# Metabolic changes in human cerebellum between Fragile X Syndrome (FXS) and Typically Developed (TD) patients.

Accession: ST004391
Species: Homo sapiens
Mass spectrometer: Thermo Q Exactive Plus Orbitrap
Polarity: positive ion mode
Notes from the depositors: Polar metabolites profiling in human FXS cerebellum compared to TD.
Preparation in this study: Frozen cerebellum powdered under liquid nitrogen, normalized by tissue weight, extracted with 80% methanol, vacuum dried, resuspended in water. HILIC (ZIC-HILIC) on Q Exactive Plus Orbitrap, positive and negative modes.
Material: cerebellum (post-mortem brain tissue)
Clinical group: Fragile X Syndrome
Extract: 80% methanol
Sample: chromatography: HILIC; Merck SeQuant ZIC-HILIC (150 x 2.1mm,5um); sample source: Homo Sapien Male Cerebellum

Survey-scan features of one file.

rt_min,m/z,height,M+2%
0.13,114.111,3.6e5,-
0.15,104.071,2.4e5,-
0.22,171.113,1.3e6,-
0.25,144.982,9.7e5,-
0.25,146.980,4.2e5,-
0.25,114.111,3.2e5,-
0.30,104.071,2.9e5,-
0.35,88.076,4.7e6,-
0.37,171.113,1.4e6,-
0.37,104.107,3.8e5,-
0.40,113.108,4.9e6,-
0.40,144.982,8.0e5,-
0.40,87.092,5.1e5,-
0.42,74.097,5.7e6,-
0.49,113.108,4.9e6,-
0.49,141.139,3.6e5,-
0.54,88.076,5.0e6,-
0.54,171.113,1.3e6,-
0.54,215.154,2.8e5,-
0.57,100.112,5.9e5,-
0.59,104.071,2.7e5,-
0.61,144.982,2.3e6,43
0.61,158.096,3.5e5,-
0.69,87.092,3.7e5,-
0.71,114.111,3.2e5,-
0.74,114.092,2.8e5,-
0.76,88.076,5.1e6,-
0.76,96.081,4.5e5,-
0.86,113.108,4.9e6,-
0.88,74.097,4.9e6,-
0.91,74.097,4.8e6,-
0.91,122.081,2.2e6,-
0.91,114.092,2.9e5,-
0.96,144.982,1.7e6,41
0.96,158.096,3.7e5,-
0.98,74.097,5.1e6,-
0.98,104.071,2.9e5,-
0.98,141.139,2.8e5,-
0.98,215.154,1.9e5,-
1.01,104.107,1.1e6,-
1.15,130.159,2.4e6,-
1.18,122.081,2.3e6,-
1.22,158.096,3.6e5,-
1.25,130.159,2.2e6,-
1.27,88.076,5.3e6,-
1.27,113.108,4.9e6,-
1.27,122.081,2.4e6,-
1.27,144.982,6.5e5,-
1.27,104.071,3.1e5,-
1.27,136.022,2.6e5,-
1.32,146.980,8.6e5,-
1.37,122.081,2.5e6,-
1.37,90.092,4.1e5,-
1.49,122.081,2.6e6,-
1.52,104.071,3.2e5,-
1.52,114.092,3.2e5,-
1.54,88.076,5.1e6,-
1.54,158.096,3.7e5,-
1.57,171.113,1.3e6,-
1.57,90.092,4.2e5,-
1.59,115.123,1.1e6,-
1.59,98.097,1.7e5,-
1.62,130.159,1.6e6,-
1.62,92.037,4.3e5,-
1.66,139.123,4.4e5,-
1.69,104.071,3.4e5,-
1.71,122.081,2.7e6,-
1.71,144.982,2.1e6,-
1.71,171.113,1.2e6,-
1.71,146.980,1.0e6,-
1.71,90.092,3.9e5,-
1.74,74.097,4.4e6,-
1.83,171.113,1.3e6,-
1.88,788.542,2.6e5,-
1.88,836.543,1.9e5,30
1.88,532.355,1.6e5,-
1.91,708.512,7.3e5,13
1.91,790.559,6.2e5,15
1.91,663.453,2.9e5,-
1.91,680.480,2.4e5,11
1.96,104.071,3.1e5,-
1.98,393.286,5.8e6,3
1.98,421.317,2.0e6,3
1.98,376.259,1.7e6,-
1.98,449.348,3.1e5,-
1.98,293.190,1.7e5,-
2.03,460.269,3.4e5,-
2.03,415.211,2.6e5,-
2.03,432.238,2.1e5,-
2.05,130.159,1.6e6,-
2.05,171.113,1.3e6,-
2.05,90.092,4.1e5,-
2.05,442.337,1.8e5,-
2.08,74.097,4.7e6,-
2.08,316.212,2.2e5,-
2.08,243.183,1.7e5,-
2.10,163.075,4.7e5,-
2.10,535.197,4.4e5,-
2.10,183.078,4.0e5,-
2.10,158.154,3.2e5,-
2.10,300.217,2.9e5,-
2.10,239.128,2.8e5,-
2.10,518.170,2.8e5,-
2.13,563.228,2.3e6,4
2.13,158.096,3.6e5,-
2.13,309.227,2.2e5,-
2.15,144.982,1.2e6,45
2.18,88.076,4.6e6,-
2.18,251.185,2.6e5,-
2.25,74.097,4.7e6,-
2.30,244.191,4.4e5,-
2.30,226.180,3.9e5,-
2.30,289.248,1.9e5,-
2.32,104.107,5.0e5,-
2.37,139.123,5.0e5,-
2.37,118.123,2.4e5,-
2.40,212.164,1.7e5,-
2.42,639.190,6.7e5,-
2.42,302.196,5.1e5,-
2.42,239.139,2.7e5,-
2.42,184.060,1.8e5,-
2.42,300.202,1.8e5,-
2.44,113.108,5.3e6,-
2.44,122.081,3.2e6,-
2.44,657.234,7.2e5,7
2.44,239.149,5.2e5,-
2.44,274.092,3.8e5,-
2.44,231.170,2.1e5,-
2.44,919.492,2.0e5,-
2.44,366.139,2.0e5,-
2.44,292.102,1.9e5,-
2.47,171.113,1.9e6,-
2.47,195.123,4.0e5,-
2.47,185.128,2.8e5,-
2.47,229.155,1.8e5,-
2.49,74.097,4.6e6,-
2.49,90.092,4.6e5,-
2.52,74.097,4.5e6,-
2.52,144.982,4.3e6,-
2.52,146.980,2.0e6,-
2.52,233.915,6.3e5,-
2.54,122.081,3.3e6,-
2.54,130.159,1.4e6,-
2.54,104.071,4.5e5,-
2.54,92.037,4.3e5,-
2.54,333.169,2.3e5,-
2.57,113.108,5.4e6,-
2.57,98.097,2.2e5,-
2.59,115.123,1.2e6,-
2.59,114.092,4.7e5,-
2.59,95.061,4.3e5,-
2.62,88.076,5.3e6,-
2.62,122.081,3.1e6,-
2.62,171.113,1.7e6,-
2.62,130.159,1.3e6,-
2.64,144.982,1.9e6,-
2.64,146.980,8.2e5,-
2.64,139.123,4.6e5,-
2.66,74.097,4.9e6,-
2.69,111.092,7.8e5,-
2.76,130.159,1.4e6,-
2.76,96.081,4.6e5,-
2.81,171.113,1.4e6,-
2.84,146.980,7.5e5,-
2.84,83.061,3.4e5,-
2.84,89.079,2.7e5,-
2.91,74.097,4.7e6,-
2.91,122.081,2.7e6,-
2.93,115.123,1.2e6,-
2.93,90.092,4.4e5,-
2.93,206.139,2.4e5,-
2.98,74.097,4.6e6,-
3.05,92.037,4.2e5,-
3.05,143.082,4.2e5,-
3.08,130.159,1.2e6,-
3.08,111.092,9.0e5,-
3.10,139.123,5.0e5,-
3.15,202.180,7.2e5,-
3.18,88.076,4.9e6,-
3.20,136.022,2.4e5,-
3.23,123.055,1.1e7,-
3.23,124.059,7.1e5,-
3.23,178.123,2.3e5,-
3.25,104.107,9.4e5,-
3.27,265.118,2.5e5,-
3.30,113.108,4.7e6,-
3.30,130.159,1.2e6,-
3.30,144.982,5.8e5,-
3.35,74.097,4.7e6,-
3.35,153.066,3.3e5,-
3.37,148.043,1.7e5,-
3.42,104.071,3.9e5,-
3.47,113.108,4.5e6,-
3.47,157.170,4.5e5,-
3.47,246.170,1.9e5,-
3.54,83.061,3.2e5,-
3.57,215.154,1.7e5,-
3.64,92.037,4.6e5,-
3.67,96.081,3.9e5,-
3.69,88.076,5.0e6,-
3.69,115.123,1.2e6,-
3.71,113.108,4.6e6,-
3.71,111.092,8.4e5,-
3.84,142.086,1.6e5,-
3.86,122.081,3.0e6,-
3.86,92.037,4.5e5,-
3.86,229.155,3.4e5,-
3.86,114.111,2.9e5,-
4.01,146.980,3.5e5,-
4.03,130.159,1.2e6,-
4.06,74.097,5.0e6,-
4.06,113.108,4.4e6,-
4.06,232.154,3.1e5,-
4.06,150.112,2.9e5,-
4.08,104.071,3.9e5,-
4.10,158.096,3.6e5,-
4.13,74.097,4.7e6,-
4.15,83.061,3.4e5,-
4.15,189.123,2.0e5,-
4.15,146.980,1.8e5,-
4.18,268.104,4.4e5,-
4.18,92.037,4.2e5,-
4.20,115.123,1.1e6,-
4.20,251.077,2.2e5,-
4.28,257.113,2.2e6,-
4.30,88.076,4.9e6,-
4.32,122.081,3.1e6,-
4.32,171.113,1.4e6,-
4.32,130.159,1.1e6,-
4.32,90.092,4.0e5,-
4.35,139.123,5.4e5,-
4.35,104.071,4.5e5,-
4.35,134.027,3.8e5,-
4.35,114.092,2.8e5,-
4.35,143.154,2.2e5,-
4.40,136.062,1.3e6,-
4.42,74.097,4.9e6,-
4.45,111.092,7.2e5,-
4.45,92.037,4.0e5,-
4.49,220.118,4.4e6,1
4.57,130.159,1.0e6,-
4.57,115.070,9.6e5,-
4.57,111.092,7.7e5,-
4.57,115.063,2.4e5,-
4.62,92.037,4.4e5,-
4.62,90.092,4.3e5,-
4.62,136.048,3.9e5,-
4.66,114.066,4.8e7,-
4.66,88.076,5.0e6,-
4.66,227.125,2.1e6,-
4.66,166.086,7.6e5,-
4.66,115.063,5.4e5,4
4.69,136.022,2.7e5,-
4.69,325.154,2.4e5,-
4.71,114.063,2.9e5,-
4.74,74.097,4.8e6,-
4.74,130.159,1.0e6,-
4.76,142.098,2.3e5,-
4.76,167.154,2.2e5,-
4.76,103.055,2.2e5,-
4.79,144.982,1.2e6,-
4.79,146.980,5.0e5,-
4.84,166.086,9.7e6,-
4.84,88.076,5.5e6,-
4.84,120.081,4.2e6,88
4.84,250.051,6.2e5,8
4.84,92.037,3.9e5,-
4.84,75.100,2.7e5,-
4.84,103.055,2.6e5,-
4.84,333.169,2.3e5,-
4.84,86.061,1.8e5,-
4.86,113.108,4.6e6,-
4.86,115.123,1.1e6,-
4.86,111.092,8.0e5,-
4.86,90.092,4.5e5,-
4.86,104.107,3.4e5,-
4.91,171.113,1.5e6,-
4.91,136.022,2.3e5,-
4.93,104.071,5.1e5,-
4.93,89.079,2.3e5,-
4.93,229.155,2.0e5,-
4.96,159.028,4.9e5,-
4.98,92.037,4.6e5,-
5.01,138.043,8.3e5,-
5.03,137.046,7.8e7,-
5.05,74.097,5.6e6,-
5.05,90.092,4.7e5,-
5.05,141.066,2.4e5,-
5.10,137.046,9.0e7,-
5.10,182.104,7.1e6,-
5.10,159.028,3.3e6,-
5.10,138.043,1.4e6,-
5.10,295.066,8.6e5,-
5.10,87.092,3.0e5,-
5.13,74.097,5.8e6,-
5.13,113.108,4.9e6,-
5.13,175.002,1.3e6,9
5.13,130.159,1.1e6,-
5.13,132.102,3.7e5,-
5.13,178.072,2.0e5,-
5.15,115.123,1.2e6,-
5.15,137.050,5.3e5,45
5.17,122.081,3.3e6,-
5.17,86.097,4.3e5,-
5.17,89.079,2.3e5,-
5.20,89.108,2.3e5,-
5.22,92.037,4.1e5,-
5.25,115.123,1.1e6,-
5.25,136.022,2.4e5,-
5.30,86.097,2.6e6,-
5.30,262.165,2.3e5,-
5.32,132.102,1.0e7,-
5.32,74.097,5.5e6,-
5.32,88.076,4.7e6,-
5.32,130.159,1.1e6,-
5.35,144.102,2.0e6,-
5.35,133.105,6.9e5,-
5.35,333.169,2.7e5,-
5.35,87.092,2.6e5,-
5.37,74.097,5.5e6,-
5.37,98.097,1.8e5,-
5.39,171.113,1.4e6,-
5.44,74.097,5.3e6,-
5.44,122.081,3.7e6,-
5.52,171.113,1.4e6,-
5.52,90.092,4.3e5,-
5.54,88.076,4.9e6,-
5.54,186.112,4.3e5,-
5.56,92.037,4.0e5,-
5.56,198.087,3.4e5,-
5.59,204.123,2.9e6,1
5.61,219.097,1.3e6,-
5.64,137.046,5.5e6,-
5.64,88.076,5.0e6,-
5.64,269.088,1.6e6,-
5.64,307.044,5.9e5,10
5.64,104.071,5.3e5,-
5.64,119.090,4.8e5,-
5.64,314.146,3.3e5,-
5.66,291.070,5.9e5,-
5.69,74.097,5.6e6,-
5.69,133.032,3.5e5,-
5.71,139.123,4.3e5,-
5.71,106.087,1.6e5,-
5.74,150.058,3.7e6,-
5.76,118.086,1.4e7,-
5.76,175.071,4.6e5,-
5.81,74.097,6.7e6,-
5.81,88.076,5.0e6,-
5.81,111.092,1.1e6,-
5.81,115.123,1.1e6,-
5.81,139.123,7.1e5,-
5.81,90.092,4.9e5,-
5.81,167.154,3.5e5,-
5.81,184.181,3.3e5,-
5.81,247.092,3.3e5,-
5.81,114.092,3.3e5,-
5.81,118.123,2.4e5,-
5.81,145.170,2.3e5,-
5.81,186.196,1.9e5,-
5.81,117.139,1.8e5,-
5.83,150.058,5.3e6,4
5.83,133.032,1.5e6,5
5.83,171.113,1.3e6,-
5.83,86.097,5.6e5,-
5.83,104.053,3.9e5,-
5.86,205.097,1.4e6,-
5.86,188.071,1.1e6,-
5.91,130.159,1.3e6,-
5.91,104.107,2.8e5,-
5.91,248.149,2.4e5,-
5.93,144.982,4.6e5,-
5.93,146.980,1.9e5,-
5.95,74.097,5.5e6,-
5.95,95.061,3.5e5,-
5.95,189.087,2.1e5,-
6.00,83.061,3.5e5,-
6.05,201.087,1.6e5,-
6.08,138.055,4.5e5,4
6.08,139.050,3.3e5,-
6.10,74.097,5.9e6,-
6.15,122.081,3.6e6,-
6.15,92.037,3.8e5,-
6.15,136.022,2.5e5,-
6.15,204.087,2.4e5,-
6.17,282.120,2.9e5,-
6.20,171.113,1.3e6,-
6.20,115.123,8.0e5,-
6.22,130.159,1.0e6,-
6.22,90.092,4.5e5,-
6.22,139.123,3.2e5,-
6.25,129.102,4.9e5,-
6.27,122.081,3.6e6,-
6.30,113.108,4.0e6,-
6.32,74.097,6.1e6,-
6.32,88.076,4.7e6,-
6.32,156.981,8.1e5,-
6.32,152.057,5.7e5,-
6.35,171.113,1.2e6,-
6.37,156.991,1.5e6,-
